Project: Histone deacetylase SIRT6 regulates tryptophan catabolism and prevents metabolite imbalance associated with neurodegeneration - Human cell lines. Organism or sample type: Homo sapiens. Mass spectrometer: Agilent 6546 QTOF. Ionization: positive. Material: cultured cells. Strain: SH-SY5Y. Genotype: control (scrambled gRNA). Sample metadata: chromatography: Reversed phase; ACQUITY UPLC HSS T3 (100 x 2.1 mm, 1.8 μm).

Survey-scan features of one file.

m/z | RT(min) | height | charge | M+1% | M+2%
492.648 | 1.68 | 5.5e4 | - | - | -
272.794 | 1.68 | 5.0e4 | - | - | -
257.233 | 1.68 | 5.0e4 | - | - | -
376.731 | 1.68 | 5.0e4 | - | - | -
388.711 | 1.68 | 3.5e4 | - | - | -
330.752 | 1.68 | 3.2e4 | - | - | -
610.562 | 1.68 | 3.1e4 | - | - | -
390.708 | 1.68 | 3.1e4 | - | - | -
786.435 | 1.68 | 3.0e4 | - | - | -
798.415 | 1.68 | 3.0e4 | - | - | -
446.669 | 1.68 | 2.9e4 | - | - | -
227.222 | 1.68 | 2.8e4 | - | - | -
635.139 | 1.68 | 2.7e4 | - | - | -
613.158 | 1.68 | 2.7e4 | - | - | -
662.529 | 1.68 | 2.4e4 | - | - | -
552.604 | 1.68 | 2.4e4 | - | - | -
679.103 | 1.68 | 2.3e4 | - | - | -
436.687 | 1.68 | 2.3e4 | - | - | -
701.085 | 1.68 | 2.3e4 | - | - | -
657.122 | 1.68 | 2.3e4 | - | - | -
245.113 | 1.68 | 2.2e4 | - | - | -
332.750 | 1.68 | 2.1e4 | - | - | -
307.082 | 1.68 | 2.1e4 | - | - | -
504.628 | 1.68 | 2.1e4 | - | - | -
306.957 | 1.68 | 2.1e4 | - | - | -
129.066 | 1.68 | 2.0e4 | - | - | -
328.756 | 1.68 | 1.9e4 | - | - | -
450.664 | 1.68 | 1.9e4 | - | - | -
624.539 | 1.68 | 1.9e4 | - | - | -
275.951 | 1.68 | 1.8e4 | - | - | -
723.067 | 1.68 | 1.8e4 | - | - | -
386.714 | 1.68 | 1.7e4 | - | - | -
216.014 | 1.68 | 1.7e4 | - | - | -
237.996 | 1.68 | 1.6e4 | - | - | -
954.320 | 1.68 | 1.5e4 | - | - | -
562.586 | 1.68 | 1.5e4 | - | - | -
720.488 | 1.68 | 1.5e4 | - | - | -
508.622 | 1.68 | 1.5e4 | - | - | -
70.065 | 1.68 | 1.4e4 | - | - | -
444.672 | 1.68 | 1.3e4 | - | - | -
602.574 | 1.68 | 1.3e4 | - | - | -
378.728 | 1.68 | 1.3e4 | - | - | -
277.948 | 1.68 | 1.2e4 | - | - | -
200.859 | 1.71 | 9.1e4 | - | - | -
203.150 | 1.71 | 7.3e4 | - | - | -
191.040 | 1.71 | 7.2e4 | 1 | 10 | -
192.024 | 1.71 | 6.2e4 | - | - | -
148.133 | 1.71 | 5.7e4 | - | - | -
142.900 | 1.71 | 4.9e4 | - | - | -
287.243 | 1.71 | 4.0e4 | - | - | -
199.032 | 1.71 | 3.8e4 | - | - | -
260.814 | 1.71 | 3.4e4 | - | - | -
214.836 | 1.71 | 3.3e4 | - | - | -
270.797 | 1.71 | 3.0e4 | - | - | -
212.043 | 1.71 | 2.8e4 | - | - | -
274.791 | 1.71 | 2.7e4 | - | - | -
249.982 | 1.71 | 2.4e4 | - | - | -
494.645 | 1.71 | 2.4e4 | - | - | -
234.024 | 1.71 | 1.7e4 | - | - | -
794.421 | 1.71 | 1.3e4 | - | - | -
96.921 | 1.73 | 9.8e4 | - | - | -
160.133 | 1.73 | 9.4e4 | - | - | -
170.042 | 1.73 | 8.9e4 | - | - | -
316.891 | 1.73 | 8.5e4 | - | - | -
318.888 | 1.73 | 6.1e4 | - | - | -
206.893 | 1.73 | 5.9e4 | - | - | -
260.930 | 1.73 | 5.6e4 | - | - | -
434.805 | 1.73 | 5.6e4 | - | - | -
236.951 | 1.73 | 5.3e4 | - | - | -
127.072 | 1.73 | 5.2e4 | - | - | -
376.847 | 1.73 | 5.2e4 | - | - | -
374.850 | 1.73 | 4.9e4 | - | - | -
232.061 | 1.73 | 4.6e4 | - | - | -
432.808 | 1.73 | 4.2e4 | - | - | -
192.032 | 1.73 | 3.4e4 | - | - | -
212.838 | 1.73 | 2.8e4 | - | - | -
369.249 | 1.73 | 2.7e4 | - | - | -
338.101 | 1.73 | 2.4e4 | - | - | -
837.565 | 1.73 | 1.7e4 | - | - | -
360.082 | 1.73 | 1.6e4 | - | - | -
154.880 | 1.73 | 1.6e4 | - | - | -
325.142 | 1.73 | 1.6e4 | - | - | -
341.148 | 1.73 | 1.5e4 | - | - | -
285.995 | 1.73 | 1.3e4 | - | - | -
395.881 | 1.75 | 8.8e4 | - | - | -
335.925 | 1.75 | 8.4e4 | - | - | -
337.922 | 1.75 | 8.2e4 | - | - | -
393.883 | 1.75 | 7.5e4 | - | - | -
257.146 | 1.75 | 7.5e4 | - | - | -
453.839 | 1.75 | 7.1e4 | - | - | -
327.157 | 1.75 | 7.0e4 | - | - | -
156.042 | 1.75 | 6.5e4 | - | - | -
318.053 | 1.75 | 5.7e4 | - | - | -
98.919 | 1.75 | 4.9e4 | - | - | -
397.878 | 1.75 | 4.6e4 | - | - | -
455.836 | 1.75 | 4.6e4 | - | - | -
255.985 | 1.75 | 4.5e4 | - | - | -
301.110 | 1.75 | 4.3e4 | - | - | -
511.797 | 1.75 | 4.3e4 | - | - | -
320.131 | 1.75 | 4.3e4 | - | - | -
208.890 | 1.75 | 4.0e4 | - | - | -
451.842 | 1.75 | 3.8e4 | - | - | -
513.795 | 1.75 | 3.7e4 | - | - | -
257.981 | 1.75 | 3.4e4 | - | - | -
841.561 | 1.75 | 3.3e4 | - | - | -
235.982 | 1.75 | 3.3e4 | - | - | -
210.079 | 1.75 | 3.2e4 | - | - | -
839.563 | 1.75 | 3.0e4 | - | - | -
569.756 | 1.75 | 2.8e4 | - | - | -
571.753 | 1.75 | 2.8e4 | - | - | -
339.919 | 1.75 | 2.7e4 | - | - | -
629.712 | 1.75 | 2.7e4 | - | - | -
627.714 | 1.75 | 2.6e4 | - | - | -
142.047 | 1.75 | 2.4e4 | - | - | -
843.558 | 1.75 | 2.2e4 | - | - | -
509.800 | 1.75 | 2.2e4 | - | - | -
898.683 | 1.75 | 1.9e4 | - | - | -
365.105 | 1.75 | 1.9e4 | - | - | -
287.995 | 1.75 | 1.8e4 | - | - | -
248.035 | 1.75 | 1.7e4 | - | - | -
631.708 | 1.75 | 1.7e4 | - | - | -
573.749 | 1.75 | 1.6e4 | - | - | -
411.855 | 1.75 | 1.5e4 | - | - | -
567.758 | 1.75 | 1.5e4 | - | - | -
237.979 | 1.75 | 1.5e4 | - | - | -
457.833 | 1.75 | 1.4e4 | - | - | -
857.535 | 1.75 | 1.4e4 | - | - | -
141.006 | 1.75 | 1.4e4 | - | - | -
293.941 | 1.75 | 1.4e4 | - | - | -
281.961 | 1.75 | 1.3e4 | - | - | -
417.027 | 1.75 | 1.3e4 | - | - | -
515.791 | 1.75 | 1.2e4 | - | - | -
185.042 | 1.77 | 5.0e4 | - | - | -
211.068 | 1.77 | 2.3e4 | - | - | -
189.086 | 1.77 | 2.3e4 | - | - | -
231.097 | 1.77 | 1.8e4 | - | - | -
148.935 | 1.77 | 1.3e4 | - | - | -
725.083 | 1.79 | 1.1e5 | - | - | -
549.908 | 1.79 | 1.1e5 | - | - | -
547.911 | 1.79 | 1.0e5 | - | - | -
607.867 | 1.79 | 9.4e4 | - | - | -
659.137 | 1.79 | 8.6e4 | - | - | -
190.992 | 1.79 | 8.5e4 | - | - | -
346.046 | 1.79 | 8.2e4 | - | - | -
665.825 | 1.79 | 7.6e4 | - | - | -
605.870 | 1.79 | 6.9e4 | - | - | -
368.028 | 1.79 | 6.3e4 | - | - | -
390.010 | 1.79 | 6.3e4 | - | - | -
132.987 | 1.79 | 5.5e4 | - | - | -
609.864 | 1.79 | 5.3e4 | - | - | -
667.823 | 1.79 | 4.8e4 | - | - | -
723.784 | 1.79 | 4.7e4 | - | - | -
447.968 | 1.79 | 4.0e4 | - | - | -
551.905 | 1.79 | 4.0e4 | - | - | -
663.828 | 1.79 | 3.5e4 | - | - | -
725.781 | 1.79 | 3.4e4 | - | - | -
185.032 | 1.79 | 3.3e4 | - | - | -
493.947 | 1.79 | 3.2e4 | - | - | -
119.083 | 1.79 | 3.1e4 | - | - | -
781.742 | 1.79 | 3.0e4 | - | - | -
505.926 | 1.79 | 2.6e4 | - | - | -
119.097 | 1.79 | 2.4e4 | - | - | -
255.058 | 1.79 | 2.2e4 | - | - | -
248.951 | 1.79 | 2.2e4 | - | - | -
270.933 | 1.79 | 1.9e4 | - | - | -
507.924 | 1.79 | 1.8e4 | - | - | -
229.154 | 1.81 | 7.6e4 | - | - | -
251.069 | 1.81 | 3.1e4 | - | - | -
299.959 | 1.83 | 1.1e5 | - | - | -
566.062 | 1.83 | 1.1e5 | - | - | -
318.935 | 1.83 | 7.2e4 | - | - | -
242.001 | 1.83 | 5.5e4 | - | - | -
357.917 | 1.83 | 4.8e4 | - | - | -
235.993 | 1.83 | 4.4e4 | - | - | -
301.956 | 1.83 | 3.9e4 | - | - | -
359.915 | 1.83 | 3.0e4 | - | - | -
230.990 | 1.85 | 1.0e5 | - | - | -
132.065 | 1.85 | 9.7e4 | - | - | -
139.002 | 1.85 | 8.6e4 | - | - | -
175.107 | 1.85 | 7.8e4 | - | - | -
252.971 | 1.85 | 7.5e4 | - | - | -
153.099 | 1.85 | 5.8e4 | - | - | -
230.095 | 1.85 | 4.4e4 | - | - | -
133.031 | 1.85 | 4.1e4 | - | - | -
172.040 | 1.85 | 3.4e4 | - | - | -
216.029 | 1.85 | 2.7e4 | - | - | -
262.128 | 1.85 | 2.3e4 | - | - | -
134.117 | 1.85 | 2.2e4 | - | - | -
787.954 | 1.85 | 1.9e4 | - | - | -
765.973 | 1.85 | 1.8e4 | - | - | -
809.937 | 1.85 | 1.6e4 | - | - | -
743.993 | 1.85 | 1.3e4 | - | - | -
272.171 | 1.85 | 1.2e4 | - | - | -
410.004 | 1.87 | 8.1e4 | - | - | -
247.128 | 1.87 | 5.9e4 | - | - | -
467.962 | 1.87 | 3.6e4 | - | - | -
313.074 | 1.87 | 3.1e4 | - | - | -
194.048 | 1.87 | 2.7e4 | - | - | -
551.939 | 1.87 | 2.0e4 | - | - | -
525.921 | 1.87 | 1.8e4 | - | - | -
440.954 | 1.89 | 1.0e5 | - | - | -
84.044 | 1.89 | 9.2e4 | - | - | -
168.005 | 1.89 | 9.2e4 | - | - | -
384.993 | 1.89 | 8.6e4 | - | - | -
347.889 | 1.89 | 7.5e4 | - | - | -
623.023 | 1.89 | 7.4e4 | - | - | -
349.886 | 1.89 | 7.3e4 | - | - | -
442.952 | 1.89 | 6.6e4 | - | - | -
343.985 | 1.89 | 5.5e4 | - | - | -
498.913 | 1.89 | 5.5e4 | - | - | -
247.946 | 1.89 | 4.9e4 | - | - | -
493.981 | 1.89 | 4.8e4 | - | - | -
189.987 | 1.89 | 4.6e4 | - | - | -
407.844 | 1.89 | 4.5e4 | - | - | -
341.011 | 1.89 | 4.5e4 | - | - | -
405.847 | 1.89 | 3.5e4 | - | - | -
465.803 | 1.89 | 2.7e4 | - | - | -
131.061 | 1.89 | 2.4e4 | - | - | -
362.984 | 1.89 | 2.3e4 | - | - | -
409.841 | 1.89 | 2.3e4 | - | - | -
649.936 | 1.89 | 2.2e4 | - | - | -
467.800 | 1.89 | 1.9e4 | - | - | -
101.059 | 1.89 | 1.8e4 | - | - | -
269.110 | 1.89 | 1.8e4 | - | - | -
249.943 | 1.89 | 1.8e4 | - | - | -
463.806 | 1.89 | 1.7e4 | - | - | -
354.076 | 1.89 | 1.6e4 | - | - | -
384.966 | 1.89 | 1.3e4 | - | - | -
724.972 | 1.91 | 1.1e5 | 1 | 19 | -
113.021 | 1.91 | 9.8e4 | - | - | -
681.007 | 1.91 | 9.3e4 | 1 | 20 | -
247.016 | 1.91 | 5.9e4 | - | - | -
250.919 | 1.91 | 5.2e4 | - | - | -
517.063 | 1.91 | 4.7e4 | - | - | -
194.958 | 1.91 | 4.6e4 | - | - | -
264.045 | 1.91 | 4.6e4 | - | - | -
875.995 | 1.91 | 4.6e4 | - | - | -
539.046 | 1.91 | 4.5e4 | - | - | -
825.057 | 1.91 | 4.1e4 | 1 | 27 | -
332.094 | 1.91 | 4.0e4 | - | - | -
897.978 | 1.91 | 3.6e4 | - | - | -
252.917 | 1.91 | 3.5e4 | - | - | -
561.028 | 1.91 | 3.5e4 | - | - | -
854.011 | 1.91 | 3.4e4 | - | - | -
242.063 | 1.91 | 3.0e4 | - | - | -
978.994 | 1.91 | 2.2e4 | - | - | -
883.016 | 1.91 | 2.2e4 | - | - | -
310.875 | 1.91 | 2.1e4 | - | - | -
308.878 | 1.91 | 2.0e4 | - | - | -
803.074 | 1.91 | 1.8e4 | - | - | -
608.087 | 1.94 | 9.3e4 | 1 | 20 | -
674.033 | 1.94 | 9.3e4 | 1 | 21 | -
746.954 | 1.94 | 6.8e4 | 1 | 21 | -
173.092 | 1.94 | 3.8e4 | - | - | -
895.016 | 1.94 | 3.3e4 | - | - | -
873.034 | 1.94 | 3.3e4 | - | - | -
804.912 | 1.94 | 3.2e4 | - | - | -
360.032 | 1.94 | 3.0e4 | - | - | -
916.998 | 1.94 | 2.9e4 | - | - | -
184.058 | 1.94 | 2.3e4 | - | - | -
938.979 | 1.94 | 2.1e4 | - | - | -
960.962 | 1.94 | 1.9e4 | - | - | -
826.894 | 1.94 | 1.8e4 | - | - | -
126.066 | 1.94 | 1.7e4 | - | - | -
382.014 | 1.94 | 1.6e4 | - | - | -
806.910 | 1.94 | 1.4e4 | - | - | -
204.086 | 1.94 | 1.3e4 | - | - | -
190.071 | 1.96 | 1.0e5 | - | - | -
255.097 | 1.96 | 3.0e4 | - | - | -
228.097 | 1.96 | 2.0e4 | - | - | -
280.091 | 1.96 | 1.9e4 | - | - | -
545.956 | 1.96 | 1.6e4 | - | - | -
190.081 | 1.96 | 1.6e4 | - | - | -
258.109 | 1.98 | 1.1e5 | 1 | 11 | -
371.043 | 1.98 | 5.4e4 | - | - | -
234.034 | 1.98 | 2.4e4 | - | - | -
393.024 | 1.98 | 2.0e4 | - | - | -
267.108 | 1.98 | 1.9e4 | - | - | -
789.950 | 1.98 | 1.9e4 | - | - | -
791.947 | 1.98 | 1.4e4 | 1 | 55 | -
317.200 | 1.98 | 1.4e4 | - | - | -
175.118 | 2.00 | 4.9e4 | - | - | -
769.805 | 2.00 | 4.1e4 | - | - | -
766.063 | 2.00 | 4.0e4 | - | - | -
771.802 | 2.00 | 3.9e4 | 1 | 18 | 40
731.991 | 2.00 | 3.9e4 | 1 | 19 | 35
611.902 | 2.00 | 2.6e4 | - | - | -
744.082 | 2.00 | 2.3e4 | - | - | -
255.144 | 2.00 | 2.1e4 | - | - | -
669.861 | 2.00 | 1.7e4 | - | - | -
219.133 | 2.00 | 1.6e4 | - | - | -
711.846 | 2.02 | 8.4e4 | 1 | 15 | 65
466.012 | 2.02 | 8.1e4 | 1 | 12 | -
229.118 | 2.02 | 7.5e4 | - | - | -
487.994 | 2.02 | 6.7e4 | - | - | -
312.781 | 2.02 | 5.0e4 | - | - | -
242.641 | 2.02 | 4.9e4 | 2 | 28 | -
444.030 | 2.02 | 4.9e4 | - | - | -
567.937 | 2.02 | 3.7e4 | - | - | -
589.921 | 2.02 | 3.0e4 | - | - | -
187.107 | 2.02 | 2.9e4 | - | - | -
788.044 | 2.02 | 2.8e4 | - | - | -
793.784 | 2.02 | 2.6e4 | - | - | -
791.786 | 2.02 | 2.6e4 | - | - | -
810.027 | 2.02 | 2.6e4 | - | - | -
376.731 | 2.02 | 2.0e4 | - | - | -
428.698 | 2.02 | 1.9e4 | - | - | -
151.084 | 2.02 | 1.8e4 | - | - | -
210.088 | 2.02 | 1.8e4 | - | - | -
849.745 | 2.02 | 1.7e4 | - | - | -
909.701 | 2.02 | 1.5e4 | - | - | -
270.797 | 2.02 | 1.5e4 | - | - | -
606.568 | 2.02 | 1.5e4 | - | - | -
733.828 | 2.02 | 1.4e4 | - | - | -
867.985 | 2.02 | 1.4e4 | - | - | -
376.927 | 2.02 | 1.3e4 | - | - | -
715.842 | 2.02 | 1.3e4 | - | - | -
314.779 | 2.04 | 7.8e4 | - | - | -
258.817 | 2.04 | 6.7e4 | - | - | -
170.117 | 2.04 | 5.4e4 | - | - | -
316.775 | 2.04 | 4.9e4 | - | - | -
200.859 | 2.04 | 4.7e4 | - | - | -
374.734 | 2.04 | 4.5e4 | - | - | -
509.976 | 2.04 | 4.2e4 | - | - | -
432.693 | 2.04 | 3.6e4 | - | - | -
370.740 | 2.04 | 2.7e4 | - | - | -
490.651 | 2.04 | 2.6e4 | - | - | -
488.654 | 2.04 | 2.4e4 | - | - | -
200.139 | 2.04 | 2.3e4 | - | - | -
434.689 | 2.04 | 2.1e4 | - | - | -
851.742 | 2.04 | 2.0e4 | - | - | -
318.772 | 2.04 | 1.6e4 | - | - | -
546.612 | 2.04 | 1.4e4 | - | - | -
388.711 | 2.04 | 1.3e4 | - | - | -
330.752 | 2.04 | 1.2e4 | - | - | -
608.565 | 2.04 | 1.2e4 | - | - | -
254.823 | 2.06 | 1.0e5 | - | - | -
146.117 | 2.06 | 7.8e4 | - | - | -
372.737 | 2.06 | 5.7e4 | - | - | -
122.081 | 2.06 | 5.0e4 | - | - | -
102.091 | 2.06 | 4.9e4 | - | - | -
150.077 | 2.06 | 4.8e4 | - | - | -
206.893 | 2.06 | 4.3e4 | - | - | -
430.695 | 2.06 | 4.2e4 | - | - | -
293.170 | 2.06 | 4.2e4 | - | - | -
150.112 | 2.06 | 4.0e4 | - | - | -
126.054 | 2.06 | 3.5e4 | - | - | -
112.037 | 2.06 | 3.2e4 | - | - | -
248.998 | 2.06 | 2.8e4 | - | - | -
208.890 | 2.06 | 2.7e4 | - | - | -
160.982 | 2.06 | 2.1e4 | - | - | -
548.609 | 2.06 | 2.0e4 | - | - | -
272.794 | 2.06 | 1.8e4 | - | - | -
492.648 | 2.06 | 1.8e4 | - | - | -
246.180 | 2.06 | 1.7e4 | - | - | -
214.835 | 2.06 | 1.7e4 | - | - | -
260.814 | 2.06 | 1.6e4 | - | - | -
222.879 | 2.06 | 1.6e4 | - | - | -
306.957 | 2.06 | 1.5e4 | - | - | -
144.064 | 2.06 | 1.3e4 | - | - | -
378.924 | 2.06 | 1.3e4 | - | - | -
550.607 | 2.06 | 1.3e4 | - | - | -
149.064 | 2.06 | 1.2e4 | - | - | -
233.041 | 2.08 | 4.2e4 | - | - | -
142.938 | 2.08 | 3.2e4 | - | - | -
164.920 | 2.08 | 2.8e4 | - | - | -
275.026 | 2.08 | 2.8e4 | - | - | -
279.229 | 2.08 | 2.6e4 | - | - | -
106.049 | 2.08 | 2.5e4 | - | - | -
148.935 | 2.08 | 2.3e4 | - | - | -
640.853 | 2.08 | 2.0e4 | - | - | -
90.976 | 2.08 | 1.8e4 | - | - | -
151.035 | 2.08 | 1.6e4 | - | - | -
320.966 | 2.08 | 1.6e4 | - | - | -
158.963 | 2.08 | 1.4e4 | - | - | -
239.236 | 2.08 | 1.2e4 | - | - | -
369.006 | 2.10 | 8.8e4 | - | - | -
216.029 | 2.10 | 8.3e4 | - | - | -
245.112 | 2.10 | 6.5e4 | - | - | -
199.032 | 2.10 | 6.0e4 | - | - | -
64.015 | 2.10 | 5.9e4 | - | - | -
606.918 | 2.10 | 5.0e4 | 1 | 18 | -
189.073 | 2.10 | 4.4e4 | - | - | -
325.042 | 2.10 | 4.3e4 | - | - | -
371.112 | 2.10 | 3.1e4 | - | - | -
628.900 | 2.10 | 1.9e4 | - | - | -
307.260 | 2.10 | 1.9e4 | - | - | -
618.872 | 2.10 | 1.8e4 | - | - | -
176.037 | 2.10 | 1.7e4 | - | - | -
124.037 | 2.10 | 1.4e4 | - | - | -
106.026 | 2.10 | 1.4e4 | - | - | -
280.960 | 2.10 | 1.4e4 | - | - | -
257.247 | 2.10 | 1.3e4 | - | - | -
449.991 | 2.12 | 1.1e5 | - | - | -
196.073 | 2.12 | 8.8e4 | - | - | -
899.028 | 2.12 | 4.0e4 | - | - | -
277.102 | 2.12 | 2.2e4 | - | - | -
286.139 | 2.12 | 1.3e4 | - | - | -
170.042 | 2.14 | 8.9e4 | - | - | -
823.995 | 2.14 | 8.5e4 | - | - | -
